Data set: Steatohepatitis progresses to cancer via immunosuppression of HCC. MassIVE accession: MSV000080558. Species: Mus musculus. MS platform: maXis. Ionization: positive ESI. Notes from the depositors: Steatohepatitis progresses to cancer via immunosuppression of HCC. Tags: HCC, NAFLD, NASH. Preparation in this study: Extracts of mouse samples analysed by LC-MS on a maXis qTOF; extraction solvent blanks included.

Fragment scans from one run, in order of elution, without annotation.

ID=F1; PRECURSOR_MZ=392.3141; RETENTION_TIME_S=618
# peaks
[154.0828, 0.04]  [174.9893, 0.05]
[313.1688, 0.04]  [331.1944, 0.06]
[349.1848, 0.04]  [367.1964, 0.05]
[372.2025, 0.05]  [390.2182, 0.05]
[390.2649, 0.04]  [392.3110, 1.00]
//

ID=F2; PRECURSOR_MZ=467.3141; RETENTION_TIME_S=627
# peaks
[98.9848, 0.10]  [99.1191, 0.05]
[127.0161, 0.19]  [155.0105, 0.13]
[183.0418, 0.86]  [201.0513, 0.25]
[341.3050, 1.00]  [342.3106, 0.19]
[449.3005, 0.46]  [450.3070, 0.07]
//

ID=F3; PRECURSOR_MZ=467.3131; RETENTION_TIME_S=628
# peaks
[127.0145, 0.21]  [140.0690, 0.06]
[155.0110, 0.24]  [183.0411, 0.66]
[201.0538, 0.06]  [341.3045, 1.00]
[342.3111, 0.19]  [449.3007, 0.24]
[450.3060, 0.08]  [467.3109, 0.12]
//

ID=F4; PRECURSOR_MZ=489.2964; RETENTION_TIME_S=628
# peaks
[120.0800, 0.02]  [148.9967, 0.08]
[341.3029, 0.09]  [381.2997, 0.04]
[443.2568, 0.02]  [486.3254, 0.02]
[486.3682, 0.05]  [486.4149, 0.02]
[487.3371, 0.16]  [489.2956, 1.00]
//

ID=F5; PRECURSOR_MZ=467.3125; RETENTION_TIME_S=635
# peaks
[127.0160, 0.14]  [155.0103, 0.15]
[183.0402, 0.63]  [184.0438, 0.10]
[201.0528, 0.11]  [341.3050, 1.00]
[342.3044, 0.10]  [449.3004, 0.19]
[465.3190, 0.07]  [467.3133, 0.12]
//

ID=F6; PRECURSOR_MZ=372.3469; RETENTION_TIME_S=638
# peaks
[119.0870, 0.21]  [144.9763, 0.22]
[199.1462, 0.23]  [254.2407, 0.22]
[284.9578, 0.24]  [329.2501, 0.31]
[355.0674, 0.58]  [370.2954, 0.56]
[370.7878, 0.28]  [372.3454, 1.00]
//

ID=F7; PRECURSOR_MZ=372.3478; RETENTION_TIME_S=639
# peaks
[81.0732, 0.26]  [121.0651, 0.19]
[223.1048, 0.19]  [223.1531, 0.18]
[299.2594, 0.26]  [310.3135, 0.28]
[327.2812, 0.26]  [329.2405, 0.27]
[370.3550, 0.43]  [372.3481, 1.00]
//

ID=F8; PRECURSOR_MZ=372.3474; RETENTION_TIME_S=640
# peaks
[106.0665, 0.27]  [114.0929, 0.31]
[247.0261, 0.26]  [264.2210, 0.37]
[279.1309, 0.27]  [285.0125, 0.35]
[293.2818, 0.28]  [299.2531, 0.30]
[357.0609, 0.38]  [372.3457, 1.00]
//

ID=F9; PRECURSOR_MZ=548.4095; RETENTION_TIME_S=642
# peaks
[155.0115, 0.06]  [193.1977, 0.04]
[376.3944, 0.23]  [377.3977, 0.05]
[394.4063, 0.10]  [475.3828, 0.04]
[530.3989, 0.06]  [545.3867, 0.06]
[545.4282, 0.05]  [548.4083, 1.00]
//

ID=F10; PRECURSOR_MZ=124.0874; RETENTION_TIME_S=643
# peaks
[121.0196, 0.05]  [124.0878, 1.00]
//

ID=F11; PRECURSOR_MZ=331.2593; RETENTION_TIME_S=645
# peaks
[110.1077, 0.93]  [125.0706, 0.58]
[149.1355, 0.63]  [174.0208, 0.81]
[240.2711, 1.00]  [247.2397, 0.86]
[275.9604, 0.58]  [311.3041, 1.00]
[314.1183, 0.65]  [329.2354, 0.84]
//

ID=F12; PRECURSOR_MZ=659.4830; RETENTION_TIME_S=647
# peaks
[151.1124, 0.05]  [353.2374, 0.06]
[355.2072, 0.04]  [623.4619, 0.05]
[639.4521, 0.06]  [641.4679, 0.06]
[656.4587, 0.18]  [657.4710, 0.62]
[657.5336, 0.26]  [659.4844, 1.00]
//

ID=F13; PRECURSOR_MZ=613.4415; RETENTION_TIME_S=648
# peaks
[229.1310, 0.04]  [317.2543, 0.03]
[333.2088, 0.04]  [439.3816, 0.03]
[529.3681, 0.05]  [610.3961, 0.04]
[610.4634, 0.05]  [611.3331, 0.04]
[611.4283, 0.17]  [613.4434, 1.00]
//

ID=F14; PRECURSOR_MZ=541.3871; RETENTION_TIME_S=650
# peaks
[219.1344, 0.18]  [282.2797, 0.23]
[283.2859, 0.05]  [290.1884, 0.06]
[300.2887, 0.27]  [318.2180, 0.11]
[319.2264, 0.06]  [539.3674, 0.27]
[539.4224, 0.06]  [541.3842, 1.00]
//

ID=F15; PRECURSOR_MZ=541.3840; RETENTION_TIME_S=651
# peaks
[219.1387, 0.10]  [260.1406, 0.06]
[262.1550, 0.05]  [282.2809, 0.17]
[284.2919, 0.10]  [300.2900, 0.27]
[301.2954, 0.12]  [318.2162, 0.13]
[539.3708, 0.36]  [541.3874, 1.00]
//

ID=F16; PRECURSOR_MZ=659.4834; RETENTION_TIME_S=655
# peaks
[109.1027, 0.04]  [184.0718, 0.06]
[343.2716, 0.04]  [641.4753, 0.08]
[656.4645, 0.18]  [656.5285, 0.05]
[657.3769, 0.06]  [657.4720, 0.55]
[657.5487, 0.26]  [659.4890, 1.00]
//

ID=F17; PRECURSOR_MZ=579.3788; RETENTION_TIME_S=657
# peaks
[186.0756, 0.07]  [204.0845, 0.06]
[397.3648, 0.07]  [449.3217, 0.05]
[559.4715, 0.06]  [576.3943, 0.04]
[576.4435, 0.05]  [577.3528, 0.17]
[577.4786, 0.11]  [579.3796, 1.00]
//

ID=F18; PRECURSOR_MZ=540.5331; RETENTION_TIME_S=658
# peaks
[191.1048, 0.07]  [262.1547, 0.09]
[264.2692, 0.07]  [270.2814, 0.09]
[282.2763, 0.37]  [284.2847, 0.07]
[300.2897, 0.51]  [318.2111, 0.07]
[537.4001, 0.08]  [540.5320, 1.00]
//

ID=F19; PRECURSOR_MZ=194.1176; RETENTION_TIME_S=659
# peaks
[135.0451, 0.24]  [152.1176, 0.07]
[194.1158, 1.00]
//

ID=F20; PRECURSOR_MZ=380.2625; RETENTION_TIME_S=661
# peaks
[83.0494, 0.12]  [145.0477, 0.09]
[262.1305, 0.09]  [271.1334, 0.12]
[279.0858, 0.11]  [283.0769, 0.11]
[317.1707, 0.11]  [338.2364, 0.11]
[378.3411, 0.12]  [380.2616, 1.00]
//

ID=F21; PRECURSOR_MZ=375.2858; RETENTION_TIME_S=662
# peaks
[99.0786, 0.07]  [116.0722, 0.07]
[133.0969, 0.09]  [197.0567, 0.09]
[245.1550, 0.08]  [296.9971, 0.08]
[332.1393, 0.07]  [341.2051, 0.09]
[373.2729, 0.13]  [375.2847, 1.00]
//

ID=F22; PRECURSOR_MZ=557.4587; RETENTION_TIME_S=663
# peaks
[121.1040, 0.09]  [136.1215, 0.10]
[159.1160, 0.11]  [167.1097, 0.10]
[181.1632, 0.11]  [279.2351, 0.09]
[555.3563, 0.13]  [555.3938, 0.10]
[555.4447, 0.15]  [557.4573, 1.00]
//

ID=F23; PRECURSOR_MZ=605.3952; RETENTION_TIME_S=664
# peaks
[106.0531, 0.07]  [253.2178, 0.13]
[475.3434, 0.07]  [587.4735, 0.10]
[602.4116, 0.17]  [602.4694, 0.14]
[603.3575, 0.26]  [603.4219, 0.24]
[603.4772, 0.16]  [605.3978, 1.00]
//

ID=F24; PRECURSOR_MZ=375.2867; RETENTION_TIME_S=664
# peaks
[119.0880, 0.14]  [141.0931, 0.12]
[148.9956, 0.10]  [154.1541, 0.11]
[257.1784, 0.09]  [292.8911, 0.15]
[306.1184, 0.12]  [332.6996, 0.12]
[367.2303, 0.13]  [375.2869, 1.00]
//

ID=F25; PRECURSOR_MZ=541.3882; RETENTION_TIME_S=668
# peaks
[95.0846, 0.04]  [261.1439, 0.03]
[282.2819, 0.11]  [283.2817, 0.04]
[300.2890, 0.23]  [503.4144, 0.04]
[538.3389, 0.03]  [538.4300, 0.04]
[539.3602, 0.07]  [541.3873, 1.00]
//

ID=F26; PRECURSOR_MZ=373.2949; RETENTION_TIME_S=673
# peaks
[150.9706, 0.13]  [166.9871, 0.20]
[168.9822, 0.14]  [175.0806, 0.12]
[192.9965, 0.13]  [205.0325, 0.16]
[217.0284, 0.15]  [221.0442, 0.19]
[356.2671, 0.16]  [373.2941, 1.00]
//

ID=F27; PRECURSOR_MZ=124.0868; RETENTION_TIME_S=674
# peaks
[115.9636, 0.03]  [124.0870, 1.00]
//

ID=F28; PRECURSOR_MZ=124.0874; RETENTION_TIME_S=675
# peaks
[83.0621, 0.03]  [124.0880, 1.00]
//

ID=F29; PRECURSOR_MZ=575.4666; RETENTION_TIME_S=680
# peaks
[109.0999, 0.29]  [279.2356, 0.47]
[291.2330, 0.23]  [461.3623, 1.00]
[539.4449, 0.25]  [557.4595, 0.61]
[559.4678, 0.59]  [573.4171, 0.29]
[573.8958, 0.24]  [575.4633, 0.95]
//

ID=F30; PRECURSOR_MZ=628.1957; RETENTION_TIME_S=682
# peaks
[223.0640, 0.39]  [225.0435, 0.30]
[285.0093, 0.31]  [299.0619, 0.44]
[355.0705, 0.59]  [356.0705, 0.25]
[371.1010, 1.00]  [372.1011, 0.35]
[373.1007, 0.22]  [445.1201, 0.25]
//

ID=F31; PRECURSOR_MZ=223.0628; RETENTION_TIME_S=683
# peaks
[127.9830, 0.18]  [137.9655, 0.19]
[148.0767, 0.10]  [150.0748, 0.12]
[163.0485, 0.15]  [165.0500, 0.12]
[166.0555, 0.13]  [182.9586, 0.10]
[200.9681, 0.19]  [223.0626, 1.00]
//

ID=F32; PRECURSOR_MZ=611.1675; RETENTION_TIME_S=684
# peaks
[184.0730, 0.49]  [223.0615, 0.82]
[266.9949, 0.31]  [285.0071, 0.75]
[355.0671, 0.70]  [356.0678, 0.31]
[371.1058, 1.00]  [372.0892, 0.33]
[608.4615, 0.54]  [609.4780, 0.42]
//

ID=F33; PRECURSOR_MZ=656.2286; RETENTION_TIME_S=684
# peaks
[121.1006, 0.33]  [125.0943, 0.36]
[184.0754, 0.52]  [221.1186, 0.45]
[318.2103, 0.36]  [356.0734, 0.38]
[583.4513, 0.38]  [653.4062, 0.35]
[654.4654, 0.61]  [656.2262, 1.00]
//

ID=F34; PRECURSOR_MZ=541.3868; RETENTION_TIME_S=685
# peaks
[262.1518, 0.06]  [282.2780, 0.12]
[300.2901, 0.25]  [506.4266, 0.05]
[538.3186, 0.12]  [538.3796, 0.05]
[539.3116, 0.11]  [539.3667, 0.30]
[539.4033, 0.22]  [541.3854, 1.00]
//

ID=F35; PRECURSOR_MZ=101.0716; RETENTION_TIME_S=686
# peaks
[97.0110, 0.12]  [101.0716, 1.00]
//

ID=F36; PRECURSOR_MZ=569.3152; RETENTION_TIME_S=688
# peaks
[186.0794, 0.13]  [204.0868, 0.24]
[264.2683, 0.34]  [282.2791, 0.35]
[283.2800, 0.12]  [300.2890, 0.40]
[566.4731, 0.14]  [566.5503, 1.00]
[567.3953, 0.20]  [567.5534, 0.48]
//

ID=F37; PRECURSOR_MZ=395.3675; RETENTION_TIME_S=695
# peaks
[111.1211, 0.37]  [135.1273, 0.28]
[147.1144, 0.31]  [159.1108, 0.86]
[247.2402, 0.29]  [265.0689, 0.28]
[280.2603, 0.35]  [338.3460, 0.95]
[393.2324, 0.36]  [393.2985, 1.00]
//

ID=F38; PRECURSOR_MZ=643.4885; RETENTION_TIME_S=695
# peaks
[95.0861, 0.04]  [109.1039, 0.03]
[336.2283, 0.03]  [347.2556, 0.03]
[627.4877, 0.04]  [640.4040, 0.07]
[640.4637, 0.08]  [640.5385, 0.04]
[641.4780, 0.41]  [643.4872, 1.00]
//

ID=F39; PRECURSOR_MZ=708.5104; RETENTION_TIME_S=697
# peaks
[184.0730, 0.57]  [439.2057, 0.34]
[495.2675, 0.57]  [496.2684, 0.25]
[551.3311, 0.51]  [607.3892, 0.56]
[663.4579, 0.74]  [664.4548, 0.27]
[705.5589, 0.28]  [708.5088, 1.00]
//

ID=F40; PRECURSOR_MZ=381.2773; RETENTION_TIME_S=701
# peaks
[95.0856, 0.07]  [97.1025, 0.07]
[173.0892, 0.09]  [196.1270, 0.07]
[205.0226, 0.08]  [223.1992, 0.08]
[270.1394, 0.08]  [279.2380, 0.07]
[379.2048, 0.08]  [381.2724, 1.00]
//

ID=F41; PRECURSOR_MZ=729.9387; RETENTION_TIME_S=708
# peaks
[184.0740, 0.15]  [204.0855, 0.14]
[264.2671, 0.12]  [282.2790, 0.17]
[300.2896, 0.07]  [554.5120, 0.24]
[572.5252, 0.27]  [685.4332, 1.00]
[686.4379, 0.56]  [687.4438, 0.13]
//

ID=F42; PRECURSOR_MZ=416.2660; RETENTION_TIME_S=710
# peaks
[191.0181, 0.13]  [218.9763, 0.19]
[309.1093, 0.11]  [395.7556, 1.00]
[396.2544, 0.28]  [396.7466, 0.21]
[397.7507, 0.15]  [404.7548, 0.50]
[405.2572, 0.25]  [406.2544, 0.19]
//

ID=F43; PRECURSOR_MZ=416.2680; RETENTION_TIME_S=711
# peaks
[85.0290, 0.35]  [97.0303, 0.17]
[395.7540, 1.00]  [396.2604, 0.76]
[396.7593, 0.48]  [397.2480, 0.30]
[404.7604, 0.57]  [405.2617, 0.23]
[406.2618, 0.28]  [406.7581, 0.17]
//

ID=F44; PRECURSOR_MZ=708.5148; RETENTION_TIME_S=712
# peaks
[439.2031, 0.61]  [495.2679, 0.72]
[551.3276, 0.61]  [607.3926, 0.57]
[663.4523, 1.00]  [664.4606, 0.35]
[705.5321, 0.25]  [706.1570, 0.20]
[706.4882, 0.23]  [708.5126, 0.93]
//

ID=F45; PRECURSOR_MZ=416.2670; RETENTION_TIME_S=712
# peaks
[97.0325, 0.17]  [99.0408, 0.18]
[157.0263, 0.14]  [394.2678, 0.15]
[395.7521, 1.00]  [396.2525, 0.48]
[396.7598, 0.45]  [397.2533, 0.24]
[404.7580, 0.25]  [405.2653, 0.28]
//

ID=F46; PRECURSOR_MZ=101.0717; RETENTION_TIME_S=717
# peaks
[95.9533, 0.03]  [98.0068, 0.05]
[101.0712, 1.00]
//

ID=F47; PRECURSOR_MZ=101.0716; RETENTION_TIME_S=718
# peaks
[89.0035, 0.04]  [98.0063, 0.16]
[101.0722, 1.00]
//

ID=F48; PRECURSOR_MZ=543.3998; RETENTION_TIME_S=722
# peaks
[97.1015, 0.05]  [138.0648, 0.07]
[219.0997, 0.05]  [262.1541, 0.06]
[282.2737, 0.05]  [540.4213, 0.05]
[540.5297, 0.15]  [541.3853, 1.00]
[541.4616, 0.06]  [543.3983, 0.61]
//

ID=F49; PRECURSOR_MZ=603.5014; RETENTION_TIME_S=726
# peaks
[95.0858, 0.42]  [279.2316, 0.33]
[585.4883, 0.59]  [586.4982, 0.28]
[587.4936, 0.36]  [600.4373, 0.35]
[600.4694, 0.40]  [601.4220, 0.40]
[601.4761, 0.77]  [603.4976, 1.00]
//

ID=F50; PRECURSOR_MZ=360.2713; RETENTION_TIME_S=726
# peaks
[106.0657, 1.00]  [107.0704, 0.13]
[121.0995, 0.07]  [133.1068, 0.08]
[135.1194, 0.13]  [163.0674, 0.06]
[188.9973, 0.09]  [229.1989, 0.07]
[314.6929, 0.07]  [338.2090, 0.11]
//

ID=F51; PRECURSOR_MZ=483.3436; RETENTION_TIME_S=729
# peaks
[202.0230, 0.07]  [217.0461, 0.04]
[382.2228, 0.04]  [437.3281, 0.09]
[438.3068, 0.04]  [438.3344, 0.04]
[462.3349, 0.05]  [468.3230, 0.07]
[481.3707, 0.07]  [483.3457, 1.00]
//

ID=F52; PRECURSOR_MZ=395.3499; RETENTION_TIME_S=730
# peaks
[121.1041, 0.08]  [131.0923, 0.10]
[132.9976, 0.13]  [158.0986, 0.06]
[209.0950, 0.07]  [310.8180, 0.10]
[367.2161, 0.10]  [379.3083, 0.09]
[393.2130, 0.11]  [395.3527, 1.00]
//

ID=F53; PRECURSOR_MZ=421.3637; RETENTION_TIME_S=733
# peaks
[152.9894, 0.04]  [183.0386, 0.05]
[186.1481, 0.03]  [203.0148, 0.05]
[236.1578, 0.04]  [279.1691, 0.04]
[399.3103, 0.04]  [408.3121, 0.06]
[408.8488, 0.05]  [421.3660, 1.00]
//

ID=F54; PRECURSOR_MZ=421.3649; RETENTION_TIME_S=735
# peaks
[93.0720, 0.08]  [95.0869, 0.07]
[183.0509, 0.13]  [245.2188, 0.09]
[251.1098, 0.09]  [258.0755, 0.09]
[266.7242, 0.08]  [411.7658, 0.08]
[418.7592, 0.10]  [421.3611, 1.00]
//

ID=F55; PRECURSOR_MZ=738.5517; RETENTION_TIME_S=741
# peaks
[184.0746, 0.04]  [306.2776, 0.05]
[345.1953, 0.03]  [484.2855, 0.03]
[484.3292, 0.05]  [719.3445, 0.03]
[735.4535, 0.03]  [735.4954, 0.04]
[735.5515, 0.06]  [738.5505, 1.00]
//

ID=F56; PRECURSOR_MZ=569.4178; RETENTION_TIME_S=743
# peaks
[137.0568, 0.04]  [165.0506, 0.03]
[180.1168, 0.05]  [191.1038, 0.08]
[219.1277, 0.03]  [262.1524, 0.11]
[300.2896, 0.04]  [566.5390, 0.03]
[567.3972, 0.07]  [569.4193, 1.00]
//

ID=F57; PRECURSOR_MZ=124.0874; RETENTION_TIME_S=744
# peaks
[78.0347, 0.01]  [84.0439, 0.01]
[124.0868, 1.00]
//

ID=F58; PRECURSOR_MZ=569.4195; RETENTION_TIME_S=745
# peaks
[191.1021, 0.05]  [262.1532, 0.07]
[263.1620, 0.04]  [264.2627, 0.02]
[290.1844, 0.06]  [300.2906, 0.03]
[554.5375, 0.03]  [567.3950, 0.06]
[567.4883, 0.02]  [569.4186, 1.00]
//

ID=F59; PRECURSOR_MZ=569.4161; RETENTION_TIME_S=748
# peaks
[123.0451, 0.03]  [180.1144, 0.05]
[191.1035, 0.08]  [219.0961, 0.03]
[262.1546, 0.04]  [290.1925, 0.05]
[549.5292, 0.03]  [566.5560, 0.03]
[567.4203, 0.04]  [569.4164, 1.00]
//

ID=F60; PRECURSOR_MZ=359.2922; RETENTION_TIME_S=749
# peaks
[106.0654, 0.06]  [130.8494, 0.06]
[161.0359, 0.05]  [205.0351, 0.07]
[231.0476, 0.07]  [246.1040, 0.06]
[313.2662, 0.06]  [357.1578, 0.11]
[357.2628, 0.14]  [359.2899, 1.00]
//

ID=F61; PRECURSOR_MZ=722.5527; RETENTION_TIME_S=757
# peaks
[184.0704, 0.50]  [284.3001, 0.08]
[538.5115, 0.10]  [539.5029, 0.05]
[556.5310, 0.10]  [557.5282, 0.15]
[558.5436, 0.07]  [719.5645, 0.12]
[720.5753, 0.10]  [722.5544, 1.00]
//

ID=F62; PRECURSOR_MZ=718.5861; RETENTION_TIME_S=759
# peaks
[184.0730, 0.69]  [266.2853, 0.14]
[282.2783, 0.25]  [284.2966, 0.19]
[306.2779, 0.31]  [538.5158, 0.61]
[540.5273, 0.15]  [556.5297, 1.00]
[557.5332, 0.27]  [715.5533, 0.27]
//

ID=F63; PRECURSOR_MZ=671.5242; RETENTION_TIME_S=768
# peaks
[184.0719, 0.04]  [194.1287, 0.04]
[263.1618, 0.08]  [364.2612, 0.07]
[609.4842, 0.03]  [668.4447, 0.03]
[668.4927, 0.09]  [668.5689, 0.04]
[669.5070, 0.68]  [671.5209, 1.00]
//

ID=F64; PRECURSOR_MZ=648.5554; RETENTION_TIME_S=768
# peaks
[123.1140, 0.12]  [133.0986, 0.12]
[213.9303, 0.15]  [279.2266, 0.13]
[585.4871, 0.15]  [603.4960, 0.21]
[629.5122, 0.12]  [645.5026, 1.00]
[646.5129, 0.51]  [648.5562, 0.76]
//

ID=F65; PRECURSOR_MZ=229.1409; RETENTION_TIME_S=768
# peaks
[149.0682, 0.12]  [164.9692, 0.10]
[184.8892, 0.07]  [229.1402, 1.00]
//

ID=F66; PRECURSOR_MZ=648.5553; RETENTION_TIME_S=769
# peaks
[83.0877, 0.12]  [156.9886, 0.14]
[231.9442, 0.10]  [254.9563, 0.18]
[261.2291, 0.11]  [279.2336, 0.19]
[280.2321, 0.16]  [603.4943, 0.19]
[645.5094, 1.00]  [646.5175, 0.48]
//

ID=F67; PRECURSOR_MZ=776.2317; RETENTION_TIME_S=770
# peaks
[184.0730, 1.00]  [223.0651, 0.37]
[285.0109, 0.30]  [297.0793, 0.25]
[299.0631, 0.50]  [355.0687, 0.51]
[371.1009, 0.77]  [372.0984, 0.36]
[373.0987, 0.35]  [445.1205, 0.35]
//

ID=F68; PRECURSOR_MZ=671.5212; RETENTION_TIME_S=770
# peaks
[207.1373, 0.04]  [263.1594, 0.03]
[264.1683, 0.02]  [307.1931, 0.03]
[346.2605, 0.03]  [347.2505, 0.03]
[364.2587, 0.02]  [668.4897, 0.08]
[669.5056, 0.45]  [671.5228, 1.00]
//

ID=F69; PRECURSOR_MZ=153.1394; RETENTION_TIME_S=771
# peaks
[111.0567, 0.20]  [125.1047, 0.08]
[153.1385, 1.00]
//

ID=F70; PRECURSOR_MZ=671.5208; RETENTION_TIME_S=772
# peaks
[194.1246, 0.02]  [263.1592, 0.06]
[347.2521, 0.05]  [364.2635, 0.04]
[668.5027, 0.03]  [668.5818, 0.02]
[669.4149, 0.02]  [669.5052, 0.35]
[669.9747, 0.02]  [671.5215, 1.00]
//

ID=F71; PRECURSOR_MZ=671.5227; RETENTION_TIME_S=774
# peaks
[132.1031, 0.01]  [263.1609, 0.04]
[279.2361, 0.02]  [347.2531, 0.02]
[364.2552, 0.02]  [668.4469, 0.02]
[668.5001, 0.03]  [669.4181, 0.03]
[669.5057, 0.26]  [671.5206, 1.00]
//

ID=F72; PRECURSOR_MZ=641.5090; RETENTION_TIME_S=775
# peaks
[237.2218, 0.48]  [294.2451, 1.00]
[363.2565, 0.27]  [399.2798, 0.36]
[536.4701, 0.32]  [623.5037, 0.45]
[624.4862, 0.25]  [638.5311, 0.29]
[639.4971, 0.39]  [641.5056, 0.96]
//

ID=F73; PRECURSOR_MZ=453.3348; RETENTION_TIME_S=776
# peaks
[106.0656, 0.03]  [131.1275, 0.03]
[184.9308, 0.03]  [187.0360, 0.64]
[188.0450, 0.06]  [208.0581, 0.03]
[212.2019, 0.03]  [343.0121, 0.04]
[451.2656, 0.04]  [453.3314, 1.00]
//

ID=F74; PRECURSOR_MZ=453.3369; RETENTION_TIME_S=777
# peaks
[85.0482, 0.08]  [98.9840, 0.07]
[127.0157, 0.16]  [187.0360, 0.41]
[228.2148, 0.07]  [281.2488, 0.08]
[326.2817, 0.06]  [351.1758, 0.06]
[451.2982, 0.11]  [453.3310, 1.00]
//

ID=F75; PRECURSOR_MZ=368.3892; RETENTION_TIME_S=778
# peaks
[115.9667, 0.07]  [130.1585, 0.05]
[177.1603, 0.07]  [212.9965, 0.07]
[312.3274, 0.07]  [349.3154, 0.11]
[349.7363, 0.07]  [366.1798, 0.05]
[366.2227, 0.05]  [368.3911, 1.00]
//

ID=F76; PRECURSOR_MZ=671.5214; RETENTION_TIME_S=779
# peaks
[133.1019, 0.02]  [207.1381, 0.02]
[263.1573, 0.03]  [275.1642, 0.02]
[347.2536, 0.02]  [364.2587, 0.05]
[668.5034, 0.04]  [669.4330, 0.02]
[669.5074, 0.29]  [671.5212, 1.00]
//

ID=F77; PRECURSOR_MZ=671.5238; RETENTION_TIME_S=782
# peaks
[179.0543, 0.02]  [194.1244, 0.02]
[263.1642, 0.03]  [364.2604, 0.02]
[633.5396, 0.02]  [668.5001, 0.07]
[668.5602, 0.02]  [669.3631, 0.03]
[669.5046, 0.40]  [671.5251, 1.00]
//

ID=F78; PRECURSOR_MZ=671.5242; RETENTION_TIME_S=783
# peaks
[247.1685, 0.03]  [274.0689, 0.03]
[667.4943, 0.04]  [668.4922, 0.09]
[669.3725, 0.04]  [669.4150, 0.07]
[669.5112, 0.74]  [671.5232, 1.00]
//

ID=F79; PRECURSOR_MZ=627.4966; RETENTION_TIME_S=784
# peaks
[179.1015, 0.03]  [307.2595, 0.04]
[346.2450, 0.03]  [371.0945, 0.02]
[571.5094, 0.02]  [609.4879, 0.06]
[611.5023, 0.02]  [625.4030, 0.06]
[625.4817, 0.45]  [627.4951, 1.00]
//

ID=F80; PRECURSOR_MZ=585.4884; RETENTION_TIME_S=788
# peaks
[93.0682, 0.06]  [540.4595, 0.07]
[567.4866, 0.15]  [568.4982, 0.06]
[571.5095, 0.08]  [582.3667, 0.09]
[582.4216, 0.09]  [582.5446, 0.11]
[583.4669, 0.21]  [585.4922, 1.00]
//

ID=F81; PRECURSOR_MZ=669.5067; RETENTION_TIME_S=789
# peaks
[133.1019, 0.04]  [275.1634, 0.03]
[307.2606, 0.10]  [361.2359, 0.05]
[547.5380, 0.04]  [603.5032, 0.03]
[635.5046, 0.03]  [666.4637, 0.03]
[667.4850, 0.23]  [669.5068, 1.00]
//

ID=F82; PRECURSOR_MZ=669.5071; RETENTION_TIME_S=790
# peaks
[133.0997, 0.04]  [249.1397, 0.04]
[362.2437, 0.03]  [431.3831, 0.03]
[649.5630, 0.03]  [655.5318, 0.07]
[656.5308, 0.04]  [666.4690, 0.04]
[667.4863, 0.21]  [669.5078, 1.00]
//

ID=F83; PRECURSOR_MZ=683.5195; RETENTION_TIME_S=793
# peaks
[106.0664, 0.06]  [226.1237, 0.08]
[319.1850, 0.05]  [376.2563, 0.26]
[377.2660, 0.08]  [664.5584, 0.06]
[680.5153, 0.10]  [681.4407, 0.05]
[681.5046, 0.40]  [683.5203, 1.00]
//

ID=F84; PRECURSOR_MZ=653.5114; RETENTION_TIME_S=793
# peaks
[123.1161, 0.05]  [251.2380, 0.06]
[308.2593, 0.12]  [346.2434, 0.11]
[587.5063, 0.05]  [637.5248, 0.08]
[650.4910, 0.14]  [650.5765, 0.07]
[651.4913, 0.46]  [653.5118, 1.00]
//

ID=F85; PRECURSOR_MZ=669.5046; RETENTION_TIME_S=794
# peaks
[241.1484, 0.04]  [307.2712, 0.05]
[362.2453, 0.05]  [630.4559, 0.07]
[666.4684, 0.05]  [666.5217, 0.06]
[667.4446, 0.05]  [667.4860, 0.12]
[667.5298, 0.08]  [669.5052, 1.00]
//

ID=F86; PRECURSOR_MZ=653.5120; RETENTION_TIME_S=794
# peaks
[330.2661, 0.05]  [342.2236, 0.05]
[344.2440, 0.11]  [357.2814, 0.05]
[589.5192, 0.06]  [617.5569, 0.05]
[650.4852, 0.09]  [650.5664, 0.12]
[651.4938, 0.56]  [653.5125, 1.00]
//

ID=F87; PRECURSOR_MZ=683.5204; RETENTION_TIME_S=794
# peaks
[133.1064, 0.03]  [206.0719, 0.03]
[331.2586, 0.05]  [348.2700, 0.03]
[372.2338, 0.03]  [376.2564, 0.19]
[680.5248, 0.06]  [680.5983, 0.03]
[681.4986, 0.21]  [683.5214, 1.00]
//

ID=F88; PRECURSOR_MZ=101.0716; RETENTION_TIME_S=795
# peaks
[100.0765, 0.22]  [101.0701, 1.00]
//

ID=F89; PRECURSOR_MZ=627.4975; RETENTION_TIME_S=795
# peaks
[303.2374, 0.02]  [324.2076, 0.02]
[611.5039, 0.02]  [612.4919, 0.02]
[613.5155, 0.01]  [624.4759, 0.02]
[624.5636, 0.02]  [625.4196, 0.02]
[625.4815, 0.14]  [627.4950, 1.00]
//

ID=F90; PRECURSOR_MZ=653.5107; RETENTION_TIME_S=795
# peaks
[123.1148, 0.09]  [251.2395, 0.18]
[308.2576, 0.14]  [346.2489, 0.10]
[357.2588, 0.16]  [637.5168, 0.09]
[650.4870, 0.15]  [650.5657, 0.12]
[651.4977, 0.34]  [653.5123, 1.00]
//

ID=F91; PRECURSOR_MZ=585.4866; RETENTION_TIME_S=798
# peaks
[95.0859, 0.08]  [193.1975, 0.07]
[200.1528, 0.08]  [263.1907, 0.11]
[306.2497, 0.08]  [377.3030, 0.08]
[401.3399, 0.08]  [521.4482, 0.10]
[542.4604, 0.07]  [585.4842, 1.00]
//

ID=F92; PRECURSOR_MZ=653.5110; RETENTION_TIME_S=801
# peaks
[309.2845, 0.03]  [343.2095, 0.03]
[344.2316, 0.04]  [346.2448, 0.16]
[601.5214, 0.03]  [650.4792, 0.04]
[650.5722, 0.08]  [651.3868, 0.03]
[651.4974, 0.32]  [653.5123, 1.00]
//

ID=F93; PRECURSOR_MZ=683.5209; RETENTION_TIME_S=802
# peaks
[109.1008, 0.02]  [142.9406, 0.03]
[376.2582, 0.03]  [651.4901, 0.03]
[680.4529, 0.03]  [680.5145, 0.04]
[680.5620, 0.03]  [681.4978, 0.11]
[681.5957, 0.03]  [683.5209, 1.00]
//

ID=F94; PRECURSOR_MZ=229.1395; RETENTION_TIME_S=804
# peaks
[118.9646, 0.07]  [119.9752, 0.07]
[142.9886, 0.07]  [145.9562, 0.06]
[147.9523, 0.10]  [149.0710, 0.14]
[185.1084, 0.10]  [189.1133, 0.10]
[189.1267, 0.11]  [229.1414, 1.00]
//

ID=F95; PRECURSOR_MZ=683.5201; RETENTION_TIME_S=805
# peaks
[162.1406, 0.03]  [189.1628, 0.03]
[277.1803, 0.03]  [307.2576, 0.03]
[376.2551, 0.05]  [546.4865, 0.03]
[680.4866, 0.13]  [681.5029, 0.13]
[681.5995, 0.03]  [683.5256, 1.00]
//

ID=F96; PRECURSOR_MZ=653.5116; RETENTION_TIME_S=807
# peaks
[247.1692, 0.03]  [275.1616, 0.04]
[307.2656, 0.03]  [344.2328, 0.07]
[345.2429, 0.04]  [346.2483, 0.15]
[347.2508, 0.04]  [650.5712, 0.03]
[651.4981, 0.78]  [653.5120, 1.00]
//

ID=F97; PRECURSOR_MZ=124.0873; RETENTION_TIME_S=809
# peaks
[83.0205, 0.02]  [124.0870, 1.00]
//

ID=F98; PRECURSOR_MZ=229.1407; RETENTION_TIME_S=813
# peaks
[143.0051, 0.11]  [205.9875, 0.10]
[229.1389, 1.00]
//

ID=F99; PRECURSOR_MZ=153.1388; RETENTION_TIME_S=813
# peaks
[110.0635, 0.04]  [153.1363, 1.00]
//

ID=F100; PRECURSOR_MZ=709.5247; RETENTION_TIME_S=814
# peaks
[168.0208, 0.01]  [203.0603, 0.01]
[243.0818, 0.02]  [383.1257, 0.01]
[706.4846, 0.02]  [706.5834, 0.02]
[707.4545, 0.02]  [707.5022, 0.01]
[707.5886, 0.02]  [709.5243, 1.00]
//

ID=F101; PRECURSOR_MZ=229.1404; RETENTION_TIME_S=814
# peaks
[119.9803, 0.07]  [124.0943, 0.11]
[148.0863, 0.24]  [151.0465, 0.11]
[163.9641, 0.08]  [187.1039, 0.10]
[229.1399, 1.00]
//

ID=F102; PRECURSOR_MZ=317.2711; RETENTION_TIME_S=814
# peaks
[75.0471, 0.12]  [95.0837, 0.21]
[111.1172, 0.25]  [207.2113, 0.19]
[208.2122, 0.10]  [225.2213, 0.15]
[243.2211, 0.10]  [278.1657, 0.10]
[299.2591, 1.00]  [300.2548, 0.26]
//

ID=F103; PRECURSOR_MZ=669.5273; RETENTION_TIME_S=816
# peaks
[83.0875, 0.08]  [129.0544, 0.12]
[299.2537, 0.20]  [307.2676, 0.08]
[353.2685, 0.08]  [629.3657, 0.10]
[631.4630, 0.14]  [632.4772, 0.17]
[667.4957, 0.13]  [669.5187, 1.00]
//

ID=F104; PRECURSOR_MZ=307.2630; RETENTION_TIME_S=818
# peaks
[81.0664, 0.62]  [111.0797, 0.50]
[155.1071, 0.64]  [181.1639, 0.62]
[205.1604, 0.68]  [243.2138, 0.64]
[290.2246, 0.56]  [305.1575, 1.00]
[305.2641, 0.52]  [305.3017, 0.60]
//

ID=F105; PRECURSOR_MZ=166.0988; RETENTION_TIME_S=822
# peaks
[124.0870, 0.35]  [125.0817, 0.27]
[127.0496, 0.05]  [166.0999, 1.00]
//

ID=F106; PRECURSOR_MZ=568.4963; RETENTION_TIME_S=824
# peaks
[76.0421, 0.31]  [251.2337, 0.34]
[326.2693, 1.00]  [327.2742, 0.29]
[343.8218, 0.14]  [344.2797, 0.29]
[345.2849, 0.22]  [565.4193, 0.27]
[565.5430, 0.16]  [568.4921, 0.33]
//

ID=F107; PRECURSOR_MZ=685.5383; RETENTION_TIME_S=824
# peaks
[165.0930, 0.04]  [264.2691, 0.05]
[282.2784, 0.10]  [300.2939, 0.06]
[664.6259, 0.08]  [682.5719, 0.04]
[682.6423, 0.10]  [683.4185, 0.04]
[683.5276, 0.21]  [685.5369, 1.00]
//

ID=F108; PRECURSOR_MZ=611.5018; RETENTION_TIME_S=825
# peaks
[133.1022, 0.06]  [263.1627, 0.14]
[330.2552, 0.07]  [331.2526, 0.05]
[471.3879, 0.05]  [511.4143, 0.04]
[608.4163, 0.11]  [609.4220, 0.09]
[609.4865, 0.44]  [611.4985, 1.00]
//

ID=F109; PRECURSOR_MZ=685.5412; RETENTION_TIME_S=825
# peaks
[265.2502, 0.05]  [282.2787, 0.07]
[300.2907, 0.05]  [549.5065, 0.02]
[646.6152, 0.04]  [664.6321, 0.03]
[682.5408, 0.04]  [682.6316, 0.05]
[683.5208, 0.15]  [685.5380, 1.00]
//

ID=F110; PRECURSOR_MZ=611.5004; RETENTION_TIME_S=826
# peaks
[263.1642, 0.06]  [303.2292, 0.04]
[326.2676, 0.04]  [512.4128, 0.05]
[575.5659, 0.04]  [608.4200, 0.60]
[608.4827, 0.05]  [609.4214, 0.30]
[609.4907, 0.55]  [611.4991, 1.00]
//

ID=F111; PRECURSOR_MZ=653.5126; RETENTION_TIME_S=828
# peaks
[189.1263, 0.02]  [247.1639, 0.05]
[275.1585, 0.03]  [307.2639, 0.04]
[344.2286, 0.04]  [345.2419, 0.03]
[346.2492, 0.05]  [347.2532, 0.02]
[651.4969, 0.17]  [653.5117, 1.00]
//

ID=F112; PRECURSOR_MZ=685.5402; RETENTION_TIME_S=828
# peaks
[101.0724, 0.05]  [102.1306, 0.04]
[263.1548, 0.04]  [282.2831, 0.05]
[285.2385, 0.05]  [300.2845, 0.04]
[546.4352, 0.05]  [682.6387, 0.10]
[683.5245, 0.09]  [685.5421, 1.00]
//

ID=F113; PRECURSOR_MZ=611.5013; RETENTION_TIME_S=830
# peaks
[121.1007, 0.03]  [223.1295, 0.04]
[370.2372, 0.02]  [471.3776, 0.03]
[565.5659, 0.04]  [608.4161, 0.04]
[608.4900, 0.03]  [609.4122, 0.02]
[609.4847, 0.36]  [611.5011, 1.00]
//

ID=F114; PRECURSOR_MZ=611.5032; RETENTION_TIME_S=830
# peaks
[83.0884, 0.02]  [111.1181, 0.02]
[223.1142, 0.03]  [310.0354, 0.02]
[330.2490, 0.05]  [471.3775, 0.10]
[511.4161, 0.04]  [609.4195, 0.03]
[609.4871, 0.28]  [611.5030, 1.00]
//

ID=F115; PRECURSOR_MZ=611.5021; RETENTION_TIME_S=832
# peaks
[263.1570, 0.03]  [263.2418, 0.01]
[339.2803, 0.02]  [383.3033, 0.01]
[471.3876, 0.03]  [511.4147, 0.02]
[569.4824, 0.02]  [595.5204, 0.03]
[609.4875, 0.14]  [611.5019, 1.00]
//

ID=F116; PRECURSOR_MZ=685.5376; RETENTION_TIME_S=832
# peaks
[101.0779, 0.04]  [341.3085, 0.03]
[401.2722, 0.06]  [457.3015, 0.03]
[643.4480, 0.03]  [681.5694, 0.04]
[682.5385, 0.04]  [682.5870, 0.04]
[683.5295, 0.22]  [685.5377, 1.00]
//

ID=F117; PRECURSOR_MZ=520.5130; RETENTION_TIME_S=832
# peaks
[252.2689, 0.08]  [253.2737, 0.03]
[264.2685, 0.77]  [265.2708, 0.19]
[266.2844, 0.04]  [282.2773, 0.10]
[502.4999, 0.07]  [520.5106, 1.00]
//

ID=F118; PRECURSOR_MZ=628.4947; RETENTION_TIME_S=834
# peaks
[233.1482, 0.12]  [307.2645, 0.14]
[324.2002, 0.27]  [417.3719, 0.21]
[517.4287, 0.14]  [560.5008, 1.00]
[561.5064, 0.51]  [586.4490, 0.13]
[625.4823, 0.31]  [625.5306, 0.22]
//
